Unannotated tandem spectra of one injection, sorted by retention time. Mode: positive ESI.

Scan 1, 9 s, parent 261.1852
{"data": [[261.1846,999],[149.0235,523],[205.1247,172],[237.2314,48],[81.1059,44]]}

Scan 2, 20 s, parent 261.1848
{"data": [[261.1848,999],[149.0253,560],[205.1262,71],[173.9022,48],[193.1891,47]]}

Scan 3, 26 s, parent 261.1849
{"data": [[261.1848,999],[149.0236,444],[205.1241,62],[116.0546,54],[96.1191,46]]}

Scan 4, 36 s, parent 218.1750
{"data": [[142.1225,999],[218.1784,873],[194.9436,864],[118.0880,240],[172.9548,226],[195.9464,198],[196.9424,166],[133.0188,117],[84.9608,98],[191.0602,96],[154.9430,63],[143.1275,59],[190.9645,57],[151.0295,55],[95.0869,49],[176.9354,42],[87.0449,41],[196.0097,39],[102.9714,39],[176.9738,38],[212.9559,33],[172.9936,33]]}

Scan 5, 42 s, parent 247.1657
{"data": [[124.0886,999],[202.1073,811],[84.9610,432],[192.9115,403],[141.0912,356],[210.9241,279],[224.9311,277],[220.9090,221],[123.0822,179],[238.9198,172],[237.9109,159],[93.0709,93],[174.9023,83],[224.9107,70],[125.0917,69],[203.1115,57],[228.9157,47],[164.9180,45]]}

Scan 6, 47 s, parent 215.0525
{"data": [[157.0260,999],[130.9790,959],[176.9871,793],[84.9611,630],[148.9896,540],[158.9742,511],[176.9382,493],[215.0560,403],[192.9510,313],[158.9297,306],[204.9368,261],[207.0208,254],[193.9502,243],[189.0096,234],[132.9964,232],[194.9512,215],[197.0442,122],[114.9853,119],[175.9784,102],[95.0867,84],[90.9488,84],[123.0816,76],[174.9921,72],[186.9249,72],[127.1133,64],[95.0502,61],[146.9960,58],[88.9699,55]]}

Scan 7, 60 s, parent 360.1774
{"data": [[260.1124,999],[102.0917,817],[163.0779,308],[220.0847,286],[203.0568,203],[149.0610,110],[123.1180,100],[268.3175,67],[134.8654,63],[79.0385,62],[160.9935,62],[261.1195,61]]}

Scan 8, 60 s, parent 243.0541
{"data": [[175.0277,999],[157.0170,673],[139.0083,128],[203.0252,124],[185.0144,114],[84.9611,94],[220.9092,89],[193.1414,87],[193.0390,61],[176.0338,45],[102.0927,44],[123.1184,40],[202.1093,37],[81.0711,29],[156.9968,27],[234.9038,26],[172.0072,25],[217.0779,24],[102.0866,23],[95.0865,23],[184.9985,22],[171.7854,22],[215.0611,22],[196.9458,22],[153.8828,21],[143.8223,21],[109.1020,19],[90.9775,18]]}

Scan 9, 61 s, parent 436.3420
{"data": [[149.0233,999],[167.0358,200],[150.0285,120],[80.8765,33],[315.2622,32],[214.9643,32],[265.7755,29],[143.1582,28],[83.0652,25]]}

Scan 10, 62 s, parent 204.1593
{"data": [[84.9602,999],[187.0305,381],[139.9840,346],[122.0559,326],[163.9425,316],[102.9714,272],[149.0242,215],[176.0603,204],[163.0043,130],[90.9777,113],[146.9625,106],[116.0543,100],[181.9524,95],[147.0819,93],[128.9518,81],[188.0611,75],[76.0767,72],[114.0926,63],[169.1147,62],[117.9796,60],[163.1132,60],[77.0531,53]]}

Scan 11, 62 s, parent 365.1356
{"data": [[365.1353,999],[184.1702,170],[245.0181,64],[123.8913,61]]}

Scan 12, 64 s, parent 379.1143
{"data": [[136.0732,999],[208.0687,128],[266.0359,128],[190.0576,86],[137.0778,69],[283.1369,33],[303.1424,32],[241.9318,26],[284.0447,25],[107.0099,22],[372.3721,20],[295.0519,20],[83.9747,18]]}

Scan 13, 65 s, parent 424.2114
{"data": [[216.0541,999],[311.1273,467],[234.0646,255],[198.0466,161],[312.1306,93],[217.0576,92],[329.1374,61],[84.9611,57],[188.0594,37],[235.0681,25],[102.9720,18],[311.0772,15],[234.0428,14],[206.0730,13],[198.0263,11]]}

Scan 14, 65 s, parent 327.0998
{"data": [[299.1048,999],[232.0266,330],[214.0157,239],[232.9280,214],[300.1078,179],[188.0367,153],[170.0261,142],[250.9385,130],[216.0576,121],[186.0239,103],[281.0995,74],[301.1120,53],[204.0349,51],[96.0821,46],[215.0226,45],[204.9362,41],[311.1313,34],[317.1147,34],[234.0686,33],[84.9607,27],[232.0056,20],[114.0924,19],[89.0606,19],[283.0987,16],[316.1109,16],[158.9292,16],[214.9202,15],[136.0746,15]]}

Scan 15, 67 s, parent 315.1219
{"data": [[149.0596,999],[105.0339,187],[221.0697,159],[220.0474,131],[203.0590,109],[150.0630,108],[216.1256,54],[216.0580,52],[84.9609,49],[114.0928,18],[202.0376,15],[102.0922,14],[230.2364,13],[95.0506,12],[146.9968,12]]}

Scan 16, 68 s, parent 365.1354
{"data": [[365.1354,999],[184.1717,214],[91.9247,55],[90.9781,53],[108.9540,49],[243.9561,49],[151.9931,45],[132.8504,43],[137.9203,38]]}

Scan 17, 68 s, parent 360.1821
{"data": [[102.0916,999],[123.1186,231],[163.0776,67],[338.8578,67],[266.9134,53],[275.9538,50],[317.9538,44],[256.1104,44]]}

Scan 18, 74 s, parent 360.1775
{"data": [[102.0917,999],[123.1184,232],[163.0765,65],[81.0708,48],[100.0766,42],[221.9135,35],[139.0194,34],[109.9796,32]]}

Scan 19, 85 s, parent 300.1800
{"data": [[100.0760,999],[300.1815,340],[123.1184,221],[270.1736,176],[182.1561,173],[124.1218,45],[192.9393,40],[103.9834,40],[121.0665,36]]}

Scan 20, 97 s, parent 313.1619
{"data": [[149.0597,999],[181.0860,191],[105.0339,171],[123.0430,67],[183.0654,60],[195.1014,22],[182.0887,17],[137.0982,13],[84.9607,11]]}

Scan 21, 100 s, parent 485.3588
{"data": [[102.0917,999],[485.3582,864],[302.2013,158],[123.1186,88],[184.1714,76],[103.0957,42],[84.0820,36],[81.0713,36],[128.1081,32],[303.2029,29],[252.1016,19],[150.8080,19],[125.1656,17],[77.9856,17],[90.9777,17],[104.0971,15]]}

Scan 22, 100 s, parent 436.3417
{"data": [[149.0233,999],[167.0360,186],[150.0287,131],[246.8506,35],[75.9526,23]]}

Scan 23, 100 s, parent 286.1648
{"data": [[168.1383,999],[86.0606,538],[100.0770,308],[169.1441,82],[123.1179,81],[268.2462,59],[108.8441,56],[243.8771,53]]}

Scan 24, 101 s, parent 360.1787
{"data": [[100.0761,999],[102.0928,290],[163.0770,219],[182.1561,130],[105.0347,77],[254.9554,60],[164.0820,58],[79.0172,54],[87.9811,50]]}

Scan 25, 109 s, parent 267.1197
{"data": [[179.1066,999],[209.0816,967],[244.8885,324],[109.0661,296],[191.1087,295],[89.0608,288],[220.9088,249],[99.0448,243],[123.0431,220],[249.1528,215],[133.0870,211],[216.8929,206],[123.0822,177],[81.0712,165],[107.0867,162],[223.1599,161],[78.9500,146],[139.1137,144]]}

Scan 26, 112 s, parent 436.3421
{"data": [[149.0233,999],[167.0362,153],[150.0286,111],[368.4406,30],[427.3222,29],[155.1351,29],[420.3292,28],[228.1551,27],[223.2415,26],[247.1979,26]]}

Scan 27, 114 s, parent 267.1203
{"data": [[209.0783,999],[133.0875,430],[89.0610,391],[244.8891,381],[223.1567,301],[220.9083,209],[99.0459,179],[115.0765,133],[209.1198,132],[109.1025,128],[179.1063,121],[216.8924,119],[191.1086,117],[234.9043,116],[215.0615,105],[109.0660,101],[173.1180,98],[184.1976,91],[114.9211,89],[111.0818,85],[95.0506,84],[81.0712,80],[102.0686,75]]}

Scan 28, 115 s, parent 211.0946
{"data": [[130.1227,999],[123.0418,209],[149.0596,181],[105.0338,101],[211.0940,76],[84.0812,35],[99.0445,31],[150.0630,26],[95.0496,21],[151.0755,20],[192.1017,20],[109.0651,19],[99.9875,18],[200.9182,17],[95.0861,16],[123.0805,16],[117.9978,16],[153.0913,15],[124.0457,15],[111.0441,15],[109.1014,14],[83.0222,14]]}

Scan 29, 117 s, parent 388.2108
{"data": [[130.1228,999],[123.1181,354],[102.0929,323],[89.0610,119],[133.0872,105],[163.0766,104],[193.9349,84],[216.1251,72],[207.1865,68],[156.1405,65],[93.1278,55]]}

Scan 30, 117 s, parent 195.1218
{"data": [[135.0440,999],[195.1238,720],[89.0611,558],[136.0473,253],[172.9527,176],[133.0860,166],[137.0613,149],[113.9654,145],[107.0507,140],[109.0666,117],[109.9601,115],[93.0713,114],[151.0408,106],[125.0613,99],[123.0823,94],[137.0974,83],[131.9755,83],[107.0865,75],[99.0452,56],[172.9922,56],[149.0974,51],[179.0715,50],[149.9629,49],[151.0770,49],[135.0813,49],[133.1020,43],[153.0921,41],[179.1083,40]]}

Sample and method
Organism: Homo sapiens
Instrument: Q Exactive
Preparation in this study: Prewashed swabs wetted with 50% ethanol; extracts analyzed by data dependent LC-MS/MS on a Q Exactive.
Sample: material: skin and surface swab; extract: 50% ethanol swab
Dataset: Wide MS Course Group 1 Person 1.1 through 1.4
Repository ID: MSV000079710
